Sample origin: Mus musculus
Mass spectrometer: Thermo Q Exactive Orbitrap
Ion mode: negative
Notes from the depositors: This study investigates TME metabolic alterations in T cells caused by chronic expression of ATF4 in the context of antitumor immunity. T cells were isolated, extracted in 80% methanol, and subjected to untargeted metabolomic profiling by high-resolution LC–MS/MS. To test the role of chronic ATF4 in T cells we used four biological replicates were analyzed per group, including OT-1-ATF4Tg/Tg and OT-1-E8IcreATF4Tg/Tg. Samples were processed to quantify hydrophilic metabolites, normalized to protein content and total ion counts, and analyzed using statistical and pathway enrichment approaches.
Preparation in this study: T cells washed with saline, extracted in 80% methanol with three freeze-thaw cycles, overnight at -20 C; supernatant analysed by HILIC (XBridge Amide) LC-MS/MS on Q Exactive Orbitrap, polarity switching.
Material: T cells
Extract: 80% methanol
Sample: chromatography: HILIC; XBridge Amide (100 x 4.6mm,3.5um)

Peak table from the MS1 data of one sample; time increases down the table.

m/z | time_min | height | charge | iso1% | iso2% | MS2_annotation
758.5846 | 3.50 | 5.2e5 | 1 | 50 | - |
157.1234 | 3.53 | 4.6e6 | 1 | 9 | - |
248.0799 | 3.53 | 2.7e6 | 2 | 27 | - |
497.1672 | 3.53 | 6.9e5 | 1 | 25 | - |
219.1026 | 3.53 | 6.2e5 | - | - | - |
89.0247 | 3.56 | 2.8e7 | - | - | - |
215.1289 | 3.58 | 7.6e5 | - | - | - |
241.0720 | 3.58 | 5.1e5 | - | - | - |
213.1496 | 3.61 | 1.4e6 | 1 | 12 | - |
263.1288 | 3.64 | 8.7e6 | 1 | 13 | - |
193.0506 | 3.64 | 4.9e5 | - | - | - |
143.1078 | 3.67 | 1.1e6 | 1 | 8 | - |
844.6145 | 3.67 | 7.9e5 | 1 | 50 | - |
816.5807 | 3.69 | 7.2e5 | 1 | 51 | - |
722.5165 | 3.69 | 5.0e5 | 1 | 46 | - |
253.1445 | 3.72 | 8.6e6 | 1 | 14 | - |
818.5961 | 3.72 | 1.8e6 | 1 | 45 | 12 |
790.5662 | 3.72 | 1.1e6 | 1 | 51 | - |
61.9881 | 3.72 | 1.0e6 | - | - | - |
209.1547 | 3.72 | 7.2e5 | - | - | - |
163.0765 | 3.75 | 2.5e6 | 1 | 8 | - |
316.1403 | 3.75 | 6.3e5 | - | - | - |
353.0492 | 3.75 | 6.0e5 | 1 | 22 | - |
764.5525 | 3.75 | 5.4e5 | 1 | 40 | 53 |
249.1131 | 3.80 | 3.1e7 | 1 | 15 | 1 |
61.9882 | 3.80 | 6.2e6 | - | - | - |
235.0975 | 3.80 | 6.7e5 | - | - | - |
129.0921 | 3.80 | 5.5e5 | - | - | - |
165.0557 | 3.83 | 2.0e7 | 1 | 10 | - |
135.0452 | 3.83 | 9.2e6 | 1 | 8 | - |
242.1761 | 3.83 | 3.8e6 | 1 | 13 | - |
357.1557 | 3.83 | 3.0e6 | - | - | - |
149.0608 | 3.83 | 2.0e6 | 1 | 10 | - |
297.1344 | 3.83 | 1.6e6 | - | - | - |
185.1183 | 3.83 | 1.0e6 | 1 | 11 | - |
307.1122 | 3.83 | 9.3e5 | 1 | 15 | - |
265.1080 | 3.83 | 9.0e5 | 1 | 16 | - |
159.1026 | 3.83 | 7.0e5 | - | - | - |
173.1183 | 3.83 | 6.1e5 | 1 | 13 | - |
187.1340 | 3.83 | 5.5e5 | - | - | - |
171.1027 | 3.86 | 1.6e6 | - | - | - |
141.0169 | 3.89 | 3.9e6 | - | - | - |
88.0407 | 3.94 | 1.1e6 | - | - | - |
121.0242 | 3.94 | 8.6e5 | - | - | - |
137.0244 | 4.00 | 1.4e6 | - | - | - |
121.0247 | 4.02 | 1.2e6 | 1 | 7 | - |
89.0247 | 4.05 | 3.8e7 | 1 | 0 | - |
116.0717 | 4.05 | 1.8e7 | - | - | - | C5H10NO2-
164.0717 | 4.05 | 5.2e6 | - | - | - | C9H10NO2-
121.0649 | 4.05 | 5.0e5 | 1 | 9 | - |
119.0350 | 4.08 | 8.4e6 | - | - | - |
121.0330 | 4.08 | 1.0e6 | - | - | - |
77.0398 | 4.11 | 1.8e6 | - | - | - |
121.0258 | 4.13 | 1.2e6 | 1 | 7 | - |
145.0870 | 4.13 | 5.9e5 | 1 | 11 | - |
120.8891 | 4.16 | 7.0e5 | 1 | 7 | - |
119.0350 | 4.19 | 9.1e6 | 1 | 4 | 14 |
121.1692 | 4.19 | 8.2e5 | - | - | - |
129.0193 | 4.19 | 5.9e5 | - | - | - |
157.0870 | 4.19 | 5.4e5 | 1 | 10 | - |
121.0662 | 4.19 | 5.4e5 | - | - | - |
120.9945 | 4.19 | 5.4e5 | 1 | 9 | - |
121.0295 | 4.22 | 1.8e8 | 1 | 8 | - |
131.0713 | 4.22 | 9.2e6 | - | - | - |
77.0398 | 4.22 | 1.9e6 | 1 | 6 | - |
203.0325 | 4.22 | 1.0e6 | - | - | - |
219.0064 | 4.22 | 9.3e5 | - | - | - |
89.0246 | 4.25 | 3.7e7 | - | - | - |
141.0169 | 4.25 | 4.3e6 | - | - | - |
120.9934 | 4.25 | 6.3e5 | 1 | 7 | - |
119.0350 | 4.33 | 8.8e6 | - | - | - |
60.0171 | 4.33 | 2.1e6 | - | - | - |
61.9882 | 4.33 | 1.8e6 | - | - | - |
121.0251 | 4.33 | 1.3e6 | - | - | - |
146.9659 | 4.33 | 1.1e6 | - | - | - |
145.0982 | 4.33 | 7.4e5 | - | - | - | C6H13N2O2-
120.8890 | 4.33 | 7.2e5 | - | - | - |
89.0246 | 4.36 | 3.7e7 | - | - | - |
141.0169 | 4.39 | 3.9e6 | - | - | - |
88.0406 | 4.41 | 1.1e6 | 1 | 13 | - |
121.0647 | 4.44 | 5.8e5 | - | - | - |
265.0480 | 4.47 | 5.1e5 | - | - | - |
116.0717 | 4.53 | 1.7e7 | - | - | - | C5H10NO2-
122.0328 | 4.53 | 1.1e7 | - | - | - |
141.0169 | 4.53 | 3.9e6 | - | - | - |
115.0037 | 4.53 | 7.1e5 | - | - | - | C4H3O4-
119.0350 | 4.56 | 8.7e6 | - | - | - |
128.0353 | 4.56 | 3.3e6 | - | - | - | C5H6NO3-
141.0169 | 4.61 | 3.8e6 | - | - | - |
129.0194 | 4.64 | 8.4e5 | - | - | - |
89.0247 | 4.67 | 3.2e7 | 1 | 0 | - |
119.0350 | 4.78 | 8.4e6 | - | - | - |
89.0247 | 4.81 | 2.8e7 | - | - | - |
148.0437 | 4.84 | 9.7e5 | - | - | - |
141.0169 | 4.87 | 3.8e6 | - | - | - |
128.0353 | 4.87 | 3.0e6 | - | - | - |
60.0171 | 4.87 | 2.3e6 | - | - | - |
89.0246 | 5.01 | 2.9e7 | - | - | - |
122.0328 | 5.01 | 5.4e6 | - | - | - |
128.0353 | 5.01 | 3.0e6 | - | - | - |
121.0249 | 5.01 | 5.4e5 | - | - | - |
116.0717 | 5.04 | 1.5e7 | - | - | - | C5H10NO2-
141.0169 | 5.15 | 4.5e6 | - | - | - |
87.0090 | 5.15 | 1.4e6 | - | - | - |
148.0438 | 5.21 | 9.4e5 | - | - | - |
88.0406 | 5.24 | 1.1e6 | - | - | - |
87.0090 | 5.41 | 2.3e6 | - | - | - |
90.0281 | 5.41 | 8.7e5 | - | - | - |
143.0713 | 5.41 | 5.7e5 | - | - | - |
148.0438 | 5.49 | 9.9e5 | - | - | - |
141.0169 | 5.55 | 4.5e6 | - | - | - |
88.0406 | 5.55 | 1.0e6 | - | - | - |
148.0438 | 5.58 | 9.9e5 | - | - | - |
89.0246 | 5.69 | 3.0e7 | - | - | - |
75.0089 | 5.69 | 9.2e5 | - | - | - |
74.0248 | 5.72 | 7.8e5 | - | - | - |
74.0248 | 5.89 | 8.1e5 | - | - | - |
117.0557 | 5.92 | 2.8e6 | 1 | 3 | - |
116.0717 | 5.98 | 1.7e7 | - | - | - | C5H10NO2-
148.0615 | 5.98 | 9.1e5 | - | - | - | C5H10NO4-
89.0246 | 6.00 | 3.5e7 | - | - | - |
119.0349 | 6.00 | 9.6e6 | - | - | - |
75.0089 | 6.00 | 9.9e5 | - | - | - |
141.0169 | 6.03 | 5.9e6 | 1 | 4 | - |
178.0509 | 6.03 | 6.7e5 | 1 | 9 | - |
61.0179 | 6.09 | 1.1e6 | - | - | - |
88.0406 | 6.12 | 1.1e6 | - | - | - | C3H6NO2-
134.8946 | 6.12 | 8.2e5 | - | - | - |
148.0438 | 6.14 | 1.1e6 | - | - | - |
197.8079 | 6.17 | 3.3e6 | - | - | - |
195.8109 | 6.17 | 2.7e6 | - | - | - |
199.8049 | 6.17 | 1.5e6 | - | - | - |
108.9019 | 6.26 | 8.5e5 | - | - | - |
160.8420 | 6.26 | 7.4e5 | - | - | - |
162.8391 | 6.26 | 6.5e5 | - | - | - |
151.0612 | 6.26 | 6.3e5 | 1 | 5 | - |
89.0246 | 6.29 | 3.4e7 | - | - | - |
108.9019 | 6.43 | 1.1e6 | - | - | - |
117.0193 | 6.46 | 1.1e6 | - | - | - | C4H5O4-
75.0089 | 6.46 | 1.1e6 | - | - | - |
96.9874 | 6.57 | 1.0e6 | - | - | - |
117.0193 | 6.60 | 1.9e6 | - | - | - |
125.0011 | 6.60 | 1.8e6 | - | - | - |
130.0511 | 6.60 | 5.3e5 | - | - | - |
89.0247 | 6.65 | 2.7e7 | - | - | - |
94.9905 | 6.68 | 3.1e6 | - | - | - |
72.9432 | 6.77 | 3.1e6 | - | - | - |
330.4812 | 6.80 | 4.9e5 | - | - | - |
87.9729 | 6.82 | 2.6e6 | - | - | - |
70.9461 | 6.85 | 4.8e6 | - | - | - |
72.9432 | 6.85 | 3.5e6 | - | - | - |
140.9759 | 6.85 | 3.5e6 | - | - | - |
142.9729 | 6.85 | 3.4e6 | - | - | - |
195.9761 | 6.85 | 2.8e6 | - | - | - |
193.9790 | 6.85 | 2.1e6 | - | - | - |
89.9697 | 6.85 | 1.8e6 | - | - | - |
197.9731 | 6.85 | 1.3e6 | - | - | - |
144.9699 | 6.85 | 1.1e6 | - | - | - |
123.9493 | 6.85 | 7.1e5 | - | - | - |
329.4828 | 6.85 | 6.7e5 | - | - | - |
125.9464 | 6.85 | 6.6e5 | - | - | - |
130.0509 | 6.85 | 6.0e5 | - | - | - |
74.9403 | 6.85 | 5.7e5 | - | - | - |
248.9792 | 6.85 | 5.4e5 | - | - | - |
106.9227 | 6.85 | 5.2e5 | - | - | - |
301.9825 | 6.85 | 4.9e5 | - | - | - |
89.0247 | 6.88 | 3.4e7 | - | - | - |
94.9905 | 6.88 | 3.5e6 | - | - | - |
164.0120 | 6.88 | 3.2e6 | 1 | 5 | 31 |
96.9874 | 6.88 | 1.4e6 | - | - | - |
108.9019 | 6.88 | 9.7e5 | - | - | - |
328.4843 | 6.88 | 5.3e5 | - | - | - |
462.9892 | 6.88 | 5.0e5 | - | - | - |
112.9992 | 6.91 | 5.7e5 | - | - | - |
115.0400 | 6.94 | 1.5e6 | 1 | 5 | - | C5H7O3-
158.0822 | 6.96 | 4.8e6 | 1 | 6 | - |
117.0193 | 6.96 | 3.7e6 | - | - | - | C4H5O4-
149.0277 | 6.96 | 2.2e6 | - | - | - |
142.0509 | 6.96 | 2.0e6 | 1 | 7 | - |
116.0353 | 6.96 | 1.9e6 | - | - | - |
144.0666 | 6.96 | 1.8e6 | 1 | 6 | - |
102.0196 | 6.96 | 1.6e6 | - | - | - | C3H4NO3-
172.0979 | 6.96 | 1.3e6 | 1 | 8 | - |
131.0349 | 6.96 | 1.3e6 | 1 | 5 | - |
133.0505 | 6.96 | 9.6e5 | - | - | - | C5H9O4-
129.0557 | 6.99 | 1.1e7 | 1 | 6 | 1 |
75.0089 | 6.99 | 1.5e6 | - | - | - |
108.9019 | 6.99 | 1.3e6 | - | - | - |
110.8989 | 6.99 | 9.1e5 | - | - | - |
92.9279 | 6.99 | 5.1e5 | - | - | - |
88.0043 | 6.99 | 5.0e5 | - | - | - |
119.0349 | 7.02 | 5.8e6 | - | - | - |
134.8946 | 7.05 | 1.2e6 | - | - | - |
195.8108 | 7.05 | 4.8e5 | - | - | - |
89.0022 | 7.08 | 2.0e6 | - | - | - |
221.0122 | 7.08 | 1.1e6 | - | - | - |
89.0158 | 7.08 | 9.7e5 | - | - | - |
89.0355 | 7.08 | 8.8e5 | - | - | - |
125.0010 | 7.11 | 2.5e7 | 1 | 3 | 33 |
90.0278 | 7.11 | 2.4e7 | 1 | 1 | - |
